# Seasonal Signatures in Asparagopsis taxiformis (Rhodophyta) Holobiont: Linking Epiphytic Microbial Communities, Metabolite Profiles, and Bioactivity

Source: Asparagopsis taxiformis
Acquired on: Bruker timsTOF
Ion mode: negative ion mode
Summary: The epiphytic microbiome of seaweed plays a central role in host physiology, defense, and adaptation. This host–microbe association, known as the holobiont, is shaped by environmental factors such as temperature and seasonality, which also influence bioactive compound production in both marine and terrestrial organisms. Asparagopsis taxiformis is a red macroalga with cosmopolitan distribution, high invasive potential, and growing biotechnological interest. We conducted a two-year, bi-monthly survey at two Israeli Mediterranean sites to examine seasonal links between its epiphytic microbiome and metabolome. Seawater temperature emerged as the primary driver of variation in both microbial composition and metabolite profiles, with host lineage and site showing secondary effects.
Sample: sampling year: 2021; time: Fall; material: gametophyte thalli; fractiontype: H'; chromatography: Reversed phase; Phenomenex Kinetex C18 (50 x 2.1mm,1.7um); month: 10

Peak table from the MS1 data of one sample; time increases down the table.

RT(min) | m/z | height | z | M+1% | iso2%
9.29 | 575.3992 | 5.8e3 | 1 | 43 | -
9.33 | 763.4664 | 2.6e5 | 1 | 46 | 15
9.33 | 415.3067 | 2.0e4 | - | - | -
9.33 | 401.2911 | 6.6e3 | - | - | -
9.33 | 608.4303 | 5.4e3 | - | - | -
9.33 | 758.3536 | 4.6e3 | - | - | -
9.36 | 813.4827 | 2.5e4 | 1 | 46 | -
9.36 | 307.2645 | 5.1e3 | - | - | -
9.39 | 407.2655 | 1.1e5 | 1 | 28 | -
9.39 | 574.4509 | 5.5e4 | 1 | 36 | 13
9.39 | 606.4407 | 2.4e4 | - | - | -
9.39 | 845.3915 | 1.0e4 | 1 | 43 | -
9.39 | 843.3934 | 8.7e3 | 1 | 46 | -
9.42 | 577.4144 | 8.4e4 | 1 | 33 | 9
9.42 | 789.4823 | 5.1e4 | 1 | 47 | 18
9.42 | 467.2868 | 3.6e4 | 1 | 33 | 12
9.42 | 589.4148 | 3.3e4 | 1 | 41 | -
9.42 | 747.3369 | 4.7e3 | - | - | -
9.45 | 453.2711 | 2.7e4 | 1 | 31 | 12
9.45 | 751.4668 | 2.7e4 | 1 | 39 | -
9.45 | 618.4418 | 2.6e4 | 1 | 36 | -
9.45 | 997.4214 | 1.3e4 | 1 | 51 | 18
9.45 | 665.4402 | 1.2e4 | 1 | 44 | -
9.48 | 839.4981 | 3.9e5 | 1 | 49 | 17
9.48 | 658.2776 | 1.3e4 | - | - | -
9.48 | 672.2930 | 8.3e3 | - | - | -
9.51 | 479.3744 | 2.3e4 | - | - | -
9.51 | 239.0601 | 6.7e3 | - | - | -
9.51 | 305.2488 | 4.7e3 | - | - | -
9.55 | 561.4197 | 4.8e4 | 1 | 35 | -
9.55 | 691.4559 | 2.7e4 | 1 | 39 | 10
9.55 | 242.1764 | 2.1e4 | - | - | -
9.55 | 598.4512 | 1.8e4 | - | - | -
9.55 | 815.4985 | 1.4e4 | 1 | 49 | 29
9.55 | 157.1236 | 1.3e4 | - | - | -
9.55 | 572.4359 | 1.1e4 | - | - | -
9.55 | 637.4802 | 7.5e3 | 1 | 30 | -
9.55 | 297.2796 | 4.1e3 | - | - | -
9.58 | 591.4302 | 3.0e5 | 1 | 35 | 9
9.58 | 547.4042 | 9.5e4 | 1 | 33 | 10
9.58 | 949.4211 | 2.6e4 | 1 | 50 | -
9.58 | 559.4040 | 9.8e3 | 1 | 35 | -
9.58 | 1001.3707 | 9.0e3 | 1 | 51 | 43
9.58 | 632.4567 | 7.2e3 | - | - | -
9.58 | 620.4572 | 7.0e3 | - | - | -
9.61 | 588.4665 | 9.4e3 | 1 | 44 | -
9.61 | 470.9686 | 4.4e3 | - | - | -
9.64 | 765.4822 | 2.8e6 | 1 | 41 | 13
9.64 | 603.4306 | 1.9e4 | - | - | -
9.64 | 881.4918 | 6.6e3 | 1 | 59 | 20
9.67 | 567.3899 | 1.7e4 | 1 | 33 | -
9.70 | 791.4977 | 2.6e5 | 1 | 47 | 15
9.70 | 841.5123 | 8.4e4 | 1 | 48 | 18
9.70 | 575.4346 | 8.3e4 | 1 | 38 | -
9.70 | 295.2644 | 7.2e4 | 1 | 22 | -
9.70 | 602.4459 | 1.4e4 | - | - | -
9.70 | 600.4658 | 9.7e3 | 1 | 41 | -
9.70 | 721.5009 | 7.9e3 | - | - | -
9.73 | 686.3081 | 2.0e5 | 1 | 30 | 6
9.73 | 700.3238 | 1.1e5 | 1 | 30 | 6
9.73 | 573.4192 | 2.9e4 | 1 | 36 | -
9.73 | 516.2882 | 1.5e4 | 1 | 34 | -
9.73 | 339.3270 | 1.5e4 | 1 | 21 | -
9.73 | 640.3026 | 1.4e4 | 1 | 30 | -
9.73 | 223.0284 | 8.6e3 | - | - | -
9.73 | 509.2611 | 7.8e3 | 1 | 42 | 27
9.73 | 476.2756 | 7.5e3 | 1 | 25 | -
9.73 | 496.2818 | 6.1e3 | 1 | 31 | -
9.73 | 586.4511 | 5.9e3 | - | - | -
9.73 | 680.3176 | 4.4e3 | 1 | 42 | -
9.76 | 561.4192 | 1.5e5 | 1 | 36 | 10
9.76 | 817.5125 | 1.3e4 | 1 | 50 | -
9.76 | 651.4954 | 1.0e4 | 1 | 42 | -
9.76 | 556.3009 | 5.3e3 | - | - | -
9.76 | 391.0211 | 4.2e3 | - | - | -
9.80 | 605.4455 | 4.2e4 | 1 | 35 | 11
9.80 | 369.3009 | 1.4e4 | - | - | -
9.80 | 673.4821 | 5.4e3 | - | - | -
9.80 | 705.4711 | 4.9e3 | 1 | 45 | -
9.83 | 779.4975 | 4.6e4 | 1 | 44 | 18
9.83 | 658.2773 | 2.6e4 | 1 | 27 | -
9.83 | 672.2931 | 1.5e4 | 1 | 32 | -
9.83 | 743.4864 | 6.0e3 | 1 | 42 | -
9.83 | 867.5290 | 5.8e3 | - | - | -
9.86 | 616.4618 | 2.9e4 | - | - | -
9.89 | 757.6551 | 8.8e3 | 1 | 60 | -
9.89 | 639.4946 | 8.1e3 | 1 | 37 | -
9.89 | 805.5132 | 5.1e3 | 1 | 53 | -
9.89 | 628.4624 | 5.1e3 | - | - | -
9.92 | 283.2643 | 1.4e6 | 1 | 19 | 2
9.92 | 575.4349 | 3.1e5 | 1 | 35 | 10
9.92 | 613.5593 | 4.5e4 | 1 | 43 | 12
9.92 | 589.4504 | 1.6e4 | - | - | -
9.92 | 877.4086 | 6.6e3 | 1 | 48 | -
9.92 | 587.4356 | 4.9e3 | - | - | -
9.95 | 693.4705 | 6.2e4 | 1 | 39 | 11
9.95 | 641.4429 | 6.0e3 | - | - | -
9.95 | 665.5083 | 4.2e3 | 1 | 44 | -
9.98 | 479.3738 | 5.9e3 | 1 | 34 | -
10.01 | 793.5128 | 7.5e5 | 1 | 45 | 15
10.01 | 859.5288 | 4.4e3 | - | - | -
10.05 | 769.4972 | 1.7e4 | 1 | 46 | -
10.05 | 451.2928 | 1.7e4 | 1 | 30 | -
10.05 | 309.2800 | 1.3e4 | 1 | 20 | -
10.05 | 603.4298 | 8.4e3 | - | - | -
10.05 | 777.4784 | 6.9e3 | 1 | 50 | -
10.05 | 581.3578 | 6.3e3 | - | - | -
10.08 | 827.4939 | 5.0e4 | 1 | 52 | 16
10.08 | 629.4453 | 4.7e4 | 1 | 42 | -
10.08 | 819.5287 | 4.2e4 | 1 | 48 | -
10.08 | 656.4923 | 2.4e4 | 1 | 46 | 12
10.08 | 813.4782 | 2.3e4 | 1 | 53 | 16
10.08 | 630.4763 | 1.0e4 | 1 | 47 | -
10.08 | 803.4494 | 8.7e3 | 1 | 41 | 42
10.08 | 619.4232 | 8.4e3 | 1 | 34 | -
10.08 | 741.5155 | 8.3e3 | 1 | 51 | -
10.11 | 719.4860 | 9.5e4 | 1 | 45 | -
10.11 | 367.3580 | 4.0e4 | 1 | 26 | 4
10.11 | 682.5086 | 1.4e4 | 1 | 44 | -
10.14 | 589.4506 | 7.4e4 | 1 | 40 | 13
10.14 | 745.5020 | 3.4e4 | 1 | 44 | -
10.14 | 655.4602 | 1.8e4 | - | - | -
10.14 | 405.2862 | 1.1e4 | 1 | 30 | -
10.14 | 313.0785 | 6.7e3 | - | - | -
10.17 | 617.4466 | 4.0e4 | 1 | 37 | -
10.17 | 653.5111 | 1.0e4 | 1 | 46 | -
10.17 | 615.4659 | 8.3e3 | - | - | -
10.17 | 689.5021 | 6.9e3 | 1 | 45 | 23
10.17 | 720.2956 | 5.3e3 | - | - | -
10.17 | 550.4477 | 4.4e3 | 1 | 32 | -
10.20 | 538.4478 | 2.0e4 | 1 | 34 | -
10.20 | 441.2627 | 6.2e3 | 1 | 32 | -
10.20 | 633.4410 | 5.9e3 | - | - | -
10.20 | 767.5302 | 5.7e3 | 1 | 44 | -
10.20 | 686.5036 | 5.4e3 | - | - | -
10.20 | 824.5071 | 4.5e3 | - | - | -
10.23 | 774.4915 | 7.6e3 | 1 | 42 | -
10.23 | 807.5279 | 4.5e3 | 1 | 41 | -
10.27 | 643.4611 | 4.2e4 | 1 | 40 | 15
10.27 | 311.2958 | 1.6e4 | - | - | -
10.27 | 707.4867 | 1.5e4 | 1 | 47 | -
10.27 | 575.4713 | 1.4e4 | 1 | 41 | -
10.27 | 800.5077 | 4.8e3 | 1 | 46 | -
10.27 | 500.7935 | 4.5e3 | - | - | -
10.30 | 389.3091 | 2.5e5 | 1 | 28 | -
10.30 | 421.8320 | 2.6e4 | 2 | 57 | -
10.30 | 815.3992 | 1.8e4 | 1 | 34 | -
10.30 | 841.4148 | 1.8e4 | 1 | 40 | -
10.30 | 669.4767 | 1.4e4 | - | - | -
10.30 | 844.6691 | 6.7e3 | - | - | -
10.33 | 375.2936 | 1.1e5 | 1 | 27 | -
10.33 | 700.3240 | 5.1e4 | - | - | -
10.33 | 603.4666 | 3.6e4 | 1 | 38 | 12
10.33 | 515.4143 | 1.0e4 | 1 | 42 | -
10.33 | 407.3528 | 6.4e3 | - | - | -
10.36 | 670.5082 | 5.0e4 | 1 | 45 | 13
10.36 | 696.5239 | 7.6e3 | 1 | 48 | -
10.36 | 216.8330 | 6.6e3 | - | - | -
10.36 | 664.4898 | 4.1e3 | - | - | -
10.39 | 631.4611 | 6.9e4 | 1 | 37 | 14
10.39 | 391.3106 | 1.5e4 | 1 | 22 | -
10.39 | 464.8506 | 8.7e3 | - | - | -
10.39 | 647.4564 | 7.4e3 | - | - | -
10.42 | 829.4150 | 2.6e4 | 1 | 44 | 15
10.42 | 655.4217 | 2.4e4 | 1 | 45 | -
10.42 | 112.9856 | 2.3e4 | - | - | -
10.42 | 297.2801 | 1.6e4 | 1 | 21 | -
10.42 | 733.5021 | 1.3e4 | 1 | 47 | -
10.42 | 434.8400 | 9.0e3 | 2 | 59 | -
10.42 | 621.4365 | 5.2e3 | - | - | -
10.45 | 829.5098 | 1.1e5 | 1 | 50 | 17
10.45 | 815.4945 | 6.1e4 | 1 | 50 | 15
10.45 | 821.5443 | 4.3e4 | 1 | 52 | 16
10.45 | 779.4951 | 1.6e4 | 1 | 49 | 16
10.45 | 831.6742 | 9.6e3 | 1 | 64 | 29
10.45 | 819.3487 | 6.2e3 | - | - | -
10.45 | 845.3653 | 5.8e3 | - | - | -
10.45 | 755.4503 | 4.7e3 | - | - | -
10.49 | 519.3905 | 4.7e5 | 1 | 37 | 12
10.49 | 688.5807 | 3.3e5 | - | - | -
10.49 | 657.4768 | 2.7e5 | 1 | 41 | 13
10.49 | 579.3573 | 3.3e4 | 1 | 44 | -
10.49 | 805.4655 | 2.8e4 | 1 | 54 | 48
10.49 | 547.4216 | 1.0e4 | - | - | -
10.49 | 847.5606 | 9.1e3 | 1 | 46 | -
10.49 | 835.5599 | 5.8e3 | 1 | 48 | -
10.49 | 443.8455 | 5.3e3 | 2 | 67 | -
10.49 | 753.4779 | 5.3e3 | - | - | -
10.49 | 826.5230 | 4.6e3 | - | - | -
10.52 | 683.4924 | 1.3e5 | 1 | 42 | 13
10.52 | 449.2942 | 7.0e4 | - | - | -
10.52 | 931.4556 | 2.2e4 | 1 | 48 | -
10.52 | 873.5758 | 1.4e4 | 1 | 59 | -
10.52 | 668.3181 | 8.7e3 | 1 | 34 | -
10.52 | 705.5068 | 7.5e3 | - | - | -
10.52 | 682.3335 | 5.4e3 | 1 | 40 | -
10.52 | 365.2650 | 5.3e3 | - | - | -
10.52 | 428.8402 | 5.0e3 | 2 | 64 | -
10.52 | 218.8309 | 4.3e3 | - | - | -
10.55 | 329.2884 | 9.9e4 | 1 | 27 | -
